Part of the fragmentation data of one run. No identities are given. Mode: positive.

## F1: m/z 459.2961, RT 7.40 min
459.293 / 100
283.263 / 72
89.058 / 22
284.266 / 20
133.085 / 18
457.349 / 12
177.110 / 11
239.236 / 8
155.099 / 4
90.062 / 3

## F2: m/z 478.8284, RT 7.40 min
283.264 / 100
284.263 / 23
133.087 / 22
89.058 / 9
199.166 / 9
177.115 / 9
239.238 / 8
470.315 / 7
351.198 / 7
118.072 / 6

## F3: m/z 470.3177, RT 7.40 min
283.262 / 100
284.265 / 22
89.061 / 19
166.085 / 18
95.084 / 17
239.239 / 11
87.045 / 10
133.085 / 10
227.203 / 9
467.385 / 8

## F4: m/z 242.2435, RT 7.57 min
242.246 / 100
216.127 / 18
195.146 / 8
225.867 / 7

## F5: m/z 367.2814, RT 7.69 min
367.276 / 100
365.173 / 12
121.107 / 11
142.135 / 9
365.290 / 8
135.115 / 7
175.153 / 7
180.132 / 7
189.090 / 7
347.168 / 7

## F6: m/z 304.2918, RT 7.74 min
113.050 / 100
302.286 / 86
301.256 / 83
162.907 / 69
142.039 / 64
141.067 / 53

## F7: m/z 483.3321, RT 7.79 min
481.349 / 100
483.331 / 23
135.117 / 4
205.243 / 3
279.161 / 3
377.241 / 3
446.116 / 3
481.019 / 3
223.060 / 2
321.239 / 2

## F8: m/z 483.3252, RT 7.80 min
481.353 / 100
483.330 / 45
481.247 / 10
95.087 / 7
359.204 / 7
447.399 / 6
124.074 / 5
203.128 / 5
300.064 / 5
390.376 / 5

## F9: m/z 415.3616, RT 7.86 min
151.076 / 100
191.101 / 34
415.368 / 24
152.081 / 17
177.112 / 14
119.089 / 13
315.209 / 12
137.064 / 11
179.102 / 10
121.063 / 9

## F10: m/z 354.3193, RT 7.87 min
331.301 / 100
354.320 / 71
313.286 / 29
77.003 / 21
332.308 / 21
103.058 / 20
75.024 / 11
96.087 / 11
117.072 / 11
303.261 / 11

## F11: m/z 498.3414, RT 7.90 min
311.293 / 100
495.329 / 26
133.085 / 24
89.058 / 22
495.825 / 18
312.292 / 15
221.140 / 10
87.044 / 10
95.087 / 9
227.201 / 7

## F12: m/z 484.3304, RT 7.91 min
311.293 / 100
166.088 / 14
313.300 / 12
81.070 / 12
97.102 / 10
482.349 / 10
177.104 / 9
305.951 / 7
437.224 / 7
444.400 / 6

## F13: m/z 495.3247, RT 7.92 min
495.325 / 100
311.293 / 57
133.084 / 16
312.299 / 15
89.059 / 11
177.112 / 5
313.300 / 5
221.137 / 3
267.264 / 2
131.070 / 2

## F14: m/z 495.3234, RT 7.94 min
495.323 / 100
311.294 / 47
133.084 / 11
312.299 / 10
177.111 / 9
89.060 / 8
313.299 / 3
267.264 / 2
155.099 / 2
199.124 / 2

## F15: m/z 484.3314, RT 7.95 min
311.294 / 100
312.301 / 26
133.086 / 10
89.060 / 10
267.266 / 8
481.359 / 4
333.190 / 4
125.977 / 3
232.128 / 3
249.263 / 3

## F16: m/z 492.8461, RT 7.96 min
311.294 / 100
89.057 / 14
312.303 / 12
133.085 / 5
85.100 / 4
166.088 / 4
267.139 / 4
268.267 / 4
155.103 / 4
257.132 / 4

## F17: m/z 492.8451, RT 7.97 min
311.294 / 100
312.298 / 26
89.057 / 12
267.270 / 8
221.136 / 8
133.084 / 7
209.077 / 7
164.099 / 6
115.111 / 6
188.104 / 6

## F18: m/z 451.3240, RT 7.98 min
311.297 / 100
133.086 / 70
312.299 / 23
283.173 / 9
171.137 / 9
89.057 / 9
395.206 / 9
227.203 / 8
80.971 / 7
175.092 / 7

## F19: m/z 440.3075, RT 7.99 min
311.292 / 100
239.157 / 26
312.296 / 25
133.065 / 22
133.083 / 20
188.102 / 19
267.266 / 18
425.322 / 18
379.267 / 17
177.101 / 15

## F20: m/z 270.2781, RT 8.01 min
270.279 / 100
270.312 / 50
270.125 / 5
269.108 / 5

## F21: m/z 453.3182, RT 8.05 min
453.317 / 100
98.986 / 13
95.091 / 5
185.186 / 5
277.189 / 5
361.315 / 4
133.086 / 4
181.949 / 3
311.296 / 3
389.799 / 3

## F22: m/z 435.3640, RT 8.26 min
98.985 / 100
311.296 / 40
312.295 / 32
116.993 / 14
433.291 / 11
194.996 / 8
366.804 / 8
81.073 / 7
89.061 / 7
99.117 / 7

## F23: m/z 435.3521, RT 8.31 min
98.985 / 100
214.990 / 14
433.293 / 13
198.006 / 12
419.359 / 11
213.020 / 10
310.243 / 9
105.069 / 9
195.128 / 9
196.970 / 8

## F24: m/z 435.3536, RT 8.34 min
98.984 / 100
197.010 / 16
433.311 / 14
210.990 / 12
229.009 / 12
198.974 / 7
305.252 / 7
116.994 / 7
416.250 / 7
433.252 / 7

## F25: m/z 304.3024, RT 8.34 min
304.300 / 100
89.060 / 6
280.920 / 5
188.079 / 5
80.049 / 5

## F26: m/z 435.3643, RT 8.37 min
98.984 / 100
433.301 / 18
267.172 / 10
418.344 / 10
229.003 / 9
164.986 / 9
99.116 / 6
194.997 / 6
182.153 / 6
198.993 / 6

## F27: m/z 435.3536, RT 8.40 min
98.984 / 100
433.289 / 12
116.992 / 10
98.939 / 8
217.002 / 5
268.180 / 4
99.072 / 4
212.992 / 4
105.070 / 4
214.965 / 4

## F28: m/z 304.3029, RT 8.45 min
242.283 / 100
80.051 / 81
301.328 / 65

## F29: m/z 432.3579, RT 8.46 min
432.357 / 100
98.985 / 88
191.108 / 80
164.081 / 30
414.349 / 29
109.103 / 25
267.174 / 18
189.089 / 15
116.995 / 13
195.001 / 12

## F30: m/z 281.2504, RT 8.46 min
84.081 / 100
266.303 / 64
133.087 / 61
126.011 / 59
169.119 / 50
179.176 / 47
195.173 / 47
85.101 / 44
130.082 / 44
239.884 / 44

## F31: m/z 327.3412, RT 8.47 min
284.292 / 100
285.298 / 36
286.303 / 10
123.116 / 7
273.186 / 7
98.987 / 6
267.298 / 6
240.230 / 6
186.221 / 5
280.074 / 5

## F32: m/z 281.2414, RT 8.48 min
84.079 / 100
97.100 / 76
133.091 / 71
248.921 / 51
200.106 / 49
137.132 / 43
201.047 / 40
242.251 / 40
79.052 / 37
147.118 / 36

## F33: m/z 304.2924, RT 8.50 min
80.050 / 100
149.096 / 94
231.166 / 91
302.325 / 77
258.278 / 66
302.282 / 57

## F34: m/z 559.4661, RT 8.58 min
559.468 / 100
557.450 / 69
115.113 / 18
221.152 / 15
556.428 / 14
556.384 / 13
97.079 / 12
321.275 / 12
521.444 / 12
265.219 / 11

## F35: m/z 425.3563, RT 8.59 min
425.358 / 100
406.385 / 16
167.073 / 9
103.055 / 9
409.380 / 9
251.887 / 8
423.310 / 8
287.199 / 7
235.171 / 6
227.176 / 5

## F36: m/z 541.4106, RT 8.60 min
541.413 / 100
282.273 / 21
283.276 / 17
538.548 / 14
89.059 / 12
299.313 / 11
539.547 / 11
199.134 / 11
258.278 / 10
525.326 / 10

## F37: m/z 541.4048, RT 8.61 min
541.406 / 100
283.282 / 18
539.352 / 18
311.304 / 17
87.040 / 13
359.370 / 11
250.153 / 11
300.213 / 10
539.266 / 10
117.087 / 9

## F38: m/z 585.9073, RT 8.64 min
227.199 / 100
558.016 / 32
228.204 / 28
553.464 / 20
183.174 / 19
582.356 / 16
571.470 / 14
585.907 / 14
199.167 / 12
302.844 / 12

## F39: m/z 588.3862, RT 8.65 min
588.385 / 100
227.200 / 48
585.907 / 17
228.205 / 15
586.425 / 13
333.188 / 11
559.036 / 10
553.466 / 10
571.468 / 10
117.088 / 7

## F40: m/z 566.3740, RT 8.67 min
566.371 / 100
227.200 / 71
310.310 / 20
282.279 / 18
228.203 / 13
87.043 / 12
564.387 / 9
311.294 / 8
255.230 / 7
300.310 / 7

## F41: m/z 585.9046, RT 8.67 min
227.200 / 100
558.016 / 36
583.369 / 28
199.171 / 27
585.900 / 22
457.455 / 18
228.193 / 17
254.933 / 17
524.310 / 16
568.518 / 16

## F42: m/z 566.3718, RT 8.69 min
566.375 / 100
227.200 / 21
282.279 / 5
283.279 / 5
299.302 / 5
545.492 / 5
564.400 / 5
184.171 / 5
311.294 / 5
310.308 / 4

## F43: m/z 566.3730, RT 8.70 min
566.370 / 100
227.200 / 31
282.278 / 12
311.317 / 10
281.286 / 10
299.309 / 9
310.314 / 7
309.321 / 7
563.900 / 7
225.193 / 6

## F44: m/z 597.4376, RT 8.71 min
597.434 / 100
87.044 / 5
339.328 / 4
175.130 / 3
310.314 / 3
577.469 / 2
227.196 / 2
340.322 / 2
89.059 / 2
173.151 / 2

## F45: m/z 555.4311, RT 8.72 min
555.427 / 100
536.496 / 13
227.202 / 13
135.113 / 10
89.061 / 8
282.275 / 8
119.085 / 7
299.736 / 7
541.462 / 7
553.352 / 7

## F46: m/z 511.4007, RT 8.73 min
511.400 / 100
508.548 / 93
509.551 / 61
256.265 / 18
227.203 / 17
257.265 / 12
118.086 / 12
219.201 / 11
100.084 / 10
509.260 / 10

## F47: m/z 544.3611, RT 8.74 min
544.359 / 100
227.201 / 43
541.411 / 15
228.207 / 9
255.234 / 8
78.906 / 8
301.699 / 8
541.527 / 8
157.121 / 7
448.325 / 7

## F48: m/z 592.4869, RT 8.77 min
117.093 / 100
573.485 / 88
592.486 / 63
279.228 / 53
227.199 / 52
310.309 / 52
175.134 / 51
199.166 / 50
87.043 / 45
291.212 / 44

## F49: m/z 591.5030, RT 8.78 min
573.483 / 100
591.506 / 69
117.090 / 47
227.200 / 40
574.488 / 39
279.233 / 30
555.485 / 28
310.309 / 23
171.139 / 20
228.208 / 20

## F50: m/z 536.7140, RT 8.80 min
282.279 / 100
299.304 / 24
283.297 / 18
281.295 / 17
434.207 / 16
282.194 / 16
175.133 / 13
123.119 / 12
225.045 / 11
300.306 / 10

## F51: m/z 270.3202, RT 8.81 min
189.129 / 100
119.084 / 79
186.056 / 79
233.226 / 76
224.160 / 74
169.102 / 71
267.808 / 71

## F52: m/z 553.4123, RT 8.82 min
553.408 / 100
551.377 / 4
283.288 / 4
227.197 / 4
550.421 / 4
551.511 / 3
536.493 / 3
99.081 / 3
264.269 / 3
146.108 / 3

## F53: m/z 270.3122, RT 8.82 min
270.314 / 100
169.149 / 12
215.120 / 11
113.096 / 11
254.248 / 10
116.110 / 7
141.124 / 7

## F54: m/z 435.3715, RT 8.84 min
98.984 / 100
433.296 / 19
229.001 / 5
178.999 / 5
198.991 / 5
100.985 / 4
433.363 / 4
435.370 / 4
417.325 / 4
109.097 / 4

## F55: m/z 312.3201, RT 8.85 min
312.321 / 100
98.103 / 10
126.055 / 9
303.252 / 8
196.098 / 7
231.117 / 7
310.309 / 7
219.173 / 6
296.256 / 6

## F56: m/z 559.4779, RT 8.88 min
559.477 / 100
117.090 / 20
133.103 / 14
557.446 / 14
331.261 / 12
265.207 / 11
117.066 / 11
185.118 / 11
199.146 / 11
523.449 / 10

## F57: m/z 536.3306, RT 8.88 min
282.278 / 100
365.166 / 34
477.290 / 22
281.291 / 20
253.044 / 17
287.010 / 13
291.144 / 13
225.053 / 11
499.258 / 11
233.178 / 11

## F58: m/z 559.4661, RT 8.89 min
559.471 / 100
557.461 / 15
541.464 / 9
557.401 / 9
543.479 / 8
149.130 / 7
305.250 / 7
301.244 / 7
525.354 / 6
125.092 / 6

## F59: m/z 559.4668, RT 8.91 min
559.473 / 100
87.043 / 24
557.462 / 20
199.144 / 14
146.111 / 13
121.101 / 12
195.141 / 12
541.467 / 11
209.151 / 11
235.164 / 11

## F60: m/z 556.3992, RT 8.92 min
81.032 / 100
331.268 / 89
87.043 / 82
203.130 / 72
523.440 / 64
117.092 / 59
255.160 / 56
263.197 / 54
307.258 / 53
279.237 / 43

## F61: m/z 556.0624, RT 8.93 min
175.130 / 100
117.090 / 83
235.170 / 79
554.435 / 75
447.345 / 69
133.102 / 56
305.242 / 56
419.325 / 51
99.120 / 49
310.287 / 48

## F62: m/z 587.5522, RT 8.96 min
587.552 / 100
586.048 / 49
558.008 / 26
585.922 / 14
184.189 / 13
584.427 / 12
219.221 / 11
324.297 / 10
323.205 / 10
261.191 / 9

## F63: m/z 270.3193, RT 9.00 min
99.117 / 100
85.103 / 70
111.118 / 70

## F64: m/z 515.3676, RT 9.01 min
283.263 / 100
147.100 / 94
194.018 / 94
512.503 / 94
264.271 / 91
512.323 / 80
167.065 / 71
85.100 / 69
343.154 / 69
456.385 / 69

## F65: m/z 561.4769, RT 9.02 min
310.311 / 100
282.278 / 89
559.470 / 45
281.293 / 25
559.375 / 21
327.343 / 13
561.483 / 13
309.322 / 11
311.314 / 10
283.283 / 7

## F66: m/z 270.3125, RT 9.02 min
270.312 / 100
85.103 / 10
198.128 / 6
127.135 / 5
111.123 / 5
230.131 / 5
229.129 / 4
251.218 / 4
122.060 / 4

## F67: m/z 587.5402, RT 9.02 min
558.010 / 100
566.554 / 81
159.118 / 63
333.381 / 57
568.554 / 57
118.094 / 56
280.122 / 49
412.982 / 47
548.542 / 47
302.204 / 45

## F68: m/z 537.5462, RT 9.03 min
282.278 / 100
283.280 / 26
87.045 / 26
281.297 / 22
285.006 / 15
300.314 / 15
204.121 / 14
282.238 / 12
227.175 / 11
299.061 / 11

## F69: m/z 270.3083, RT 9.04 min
85.100 / 100
207.123 / 46
230.143 / 24
216.095 / 22

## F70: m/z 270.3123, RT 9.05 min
270.314 / 100
85.101 / 4
251.157 / 4
156.012 / 3
99.114 / 3
230.142 / 3
159.111 / 3
250.179 / 3
251.198 / 3
186.885 / 2

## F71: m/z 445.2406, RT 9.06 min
445.243 / 100
443.296 / 40
443.334 / 29
289.286 / 9
429.231 / 7
163.045 / 7
111.114 / 6
139.074 / 6
140.151 / 6
429.062 / 6

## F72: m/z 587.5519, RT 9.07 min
587.545 / 100
558.016 / 17
586.044 / 11
175.137 / 9
255.235 / 8
585.470 / 8
267.160 / 7
475.194 / 6
548.563 / 6
168.116 / 6

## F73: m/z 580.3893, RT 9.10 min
580.390 / 100
559.478 / 25
561.484 / 24
279.228 / 17
577.477 / 15
560.478 / 14
117.088 / 14
149.134 / 12
255.225 / 12
123.117 / 11

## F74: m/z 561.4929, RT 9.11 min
282.278 / 100
310.310 / 67
559.380 / 27
559.468 / 27
561.493 / 25
299.309 / 15
327.337 / 15
281.291 / 13
418.376 / 7
311.308 / 7

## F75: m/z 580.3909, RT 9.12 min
580.392 / 100
559.479 / 29
561.485 / 25
577.488 / 15
280.259 / 12
562.467 / 11
183.175 / 11
541.461 / 10
200.119 / 10
87.042 / 10

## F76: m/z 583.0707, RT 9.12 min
580.391 / 100
580.893 / 81
581.388 / 32
580.563 / 18
233.177 / 15
117.093 / 13
89.058 / 13
581.249 / 11
313.196 / 10
331.219 / 9

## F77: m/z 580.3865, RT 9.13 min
580.388 / 100
255.229 / 31
559.471 / 22
561.488 / 20
117.089 / 19
578.413 / 13
577.482 / 12
83.085 / 11
578.485 / 10
227.196 / 9

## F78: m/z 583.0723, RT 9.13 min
580.388 / 100
580.895 / 89
581.394 / 35
245.935 / 24
87.043 / 19
296.260 / 19
310.308 / 17
558.013 / 17
117.088 / 16
244.166 / 16

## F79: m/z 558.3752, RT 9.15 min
558.376 / 100
124.084 / 38
255.233 / 28
556.366 / 19
190.904 / 13
277.176 / 11
417.364 / 11
539.448 / 11
362.162 / 10
262.248 / 10

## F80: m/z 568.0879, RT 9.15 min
282.279 / 100
310.310 / 85
565.567 / 65
566.568 / 29
283.281 / 27
299.305 / 22
311.315 / 20
327.333 / 17
281.296 / 15
309.326 / 14

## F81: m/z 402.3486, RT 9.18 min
402.346 / 100
400.278 / 28
137.062 / 19
177.088 / 19
400.321 / 12
108.052 / 9
355.987 / 9
138.062 / 8
191.111 / 7
233.129 / 7

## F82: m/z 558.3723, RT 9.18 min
124.085 / 100
558.365 / 47
119.083 / 32
541.463 / 30
555.430 / 25
542.495 / 24
99.082 / 22
313.282 / 21
125.097 / 20
385.218 / 19

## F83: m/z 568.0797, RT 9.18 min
282.280 / 100
310.310 / 85
565.567 / 61
566.568 / 34
283.283 / 28
311.314 / 27
327.336 / 23
309.327 / 16
299.305 / 15
281.296 / 13

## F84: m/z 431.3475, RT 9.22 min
431.352 / 100
167.069 / 61
98.984 / 54
429.280 / 53
429.378 / 24
207.102 / 14
110.108 / 14
137.060 / 14
191.102 / 14
165.052 / 10

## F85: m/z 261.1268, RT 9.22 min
261.130 / 100
231.033 / 10
244.160 / 8
199.144 / 8
217.884 / 6

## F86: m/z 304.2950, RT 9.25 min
302.305 / 100
180.107 / 94
265.224 / 80
269.124 / 69
302.286 / 69

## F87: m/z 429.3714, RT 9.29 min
429.368 / 100
427.304 / 67
165.089 / 46
177.090 / 28
191.107 / 27
119.087 / 16
139.075 / 13
161.095 / 12
339.227 / 10
233.149 / 9

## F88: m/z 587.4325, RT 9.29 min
117.090 / 100
233.172 / 95
204.156 / 87
558.014 / 87
177.113 / 81
175.125 / 77
173.118 / 60
486.415 / 58
584.429 / 55
531.183 / 53

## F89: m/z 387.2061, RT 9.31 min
385.255 / 100
341.189 / 84
339.349 / 31
89.061 / 25
295.200 / 21
283.156 / 20
149.134 / 19
97.065 / 18
368.395 / 15
313.287 / 14

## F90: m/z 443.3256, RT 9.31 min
441.315 / 100
217.129 / 78
111.113 / 70
316.178 / 65
87.046 / 62
282.315 / 60
343.009 / 60
440.432 / 60
97.102 / 58
438.859 / 58

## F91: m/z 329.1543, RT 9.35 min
329.154 / 100
283.153 / 21
313.277 / 11
308.898 / 10
207.123 / 10
128.111 / 9
175.038 / 8
327.183 / 7
327.383 / 7
234.865 / 6

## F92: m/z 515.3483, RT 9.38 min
512.503 / 100
88.041 / 57
495.496 / 43
427.269 / 42
120.962 / 30
190.900 / 30
98.987 / 29
238.981 / 29
164.038 / 27
238.246 / 27

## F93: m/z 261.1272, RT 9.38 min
261.130 / 100
164.067 / 6
229.134 / 6
259.112 / 6
227.175 / 5
123.042 / 5
147.109 / 3

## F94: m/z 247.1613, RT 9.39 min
124.087 / 100
247.165 / 16
228.244 / 10
189.115 / 10
230.136 / 8
148.089 / 7
80.946 / 7
204.125 / 7
169.065 / 6
125.088 / 5

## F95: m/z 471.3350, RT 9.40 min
98.103 / 100
258.100 / 95
93.067 / 92
167.082 / 78
203.181 / 76
243.898 / 76
469.214 / 76
227.200 / 70
301.158 / 70
416.234 / 70

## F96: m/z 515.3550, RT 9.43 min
515.355 / 100
512.514 / 17
270.276 / 15
513.490 / 12
494.505 / 12
436.367 / 10
79.009 / 7
242.843 / 7
513.345 / 7
305.216 / 6

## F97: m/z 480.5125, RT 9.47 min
480.517 / 100
98.984 / 8
311.129 / 7
228.242 / 7
257.271 / 6
310.100 / 5
478.111 / 5
198.182 / 5
467.023 / 5
203.128 / 4

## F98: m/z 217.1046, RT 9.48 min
217.105 / 100
198.048 / 12
156.178 / 10
90.974 / 10
156.135 / 7

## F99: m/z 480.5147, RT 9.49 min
480.517 / 100
296.314 / 4
397.007 / 4
454.318 / 4
173.058 / 4
117.091 / 3
340.362 / 3
242.291 / 3
283.258 / 3
404.794 / 2

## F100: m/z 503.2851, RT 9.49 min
503.279 / 100
501.378 / 32
501.315 / 28
457.275 / 16
399.242 / 13
305.299 / 12
121.010 / 12
339.265 / 9
337.230 / 9
458.280 / 9

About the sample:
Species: Homo sapiens
MS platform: maXis impact HD
This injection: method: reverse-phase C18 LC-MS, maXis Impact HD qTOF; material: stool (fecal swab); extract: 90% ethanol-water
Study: American Gut Phase 1 - Metabolomics
Tags: human, stool, fecal, metabolome
Repository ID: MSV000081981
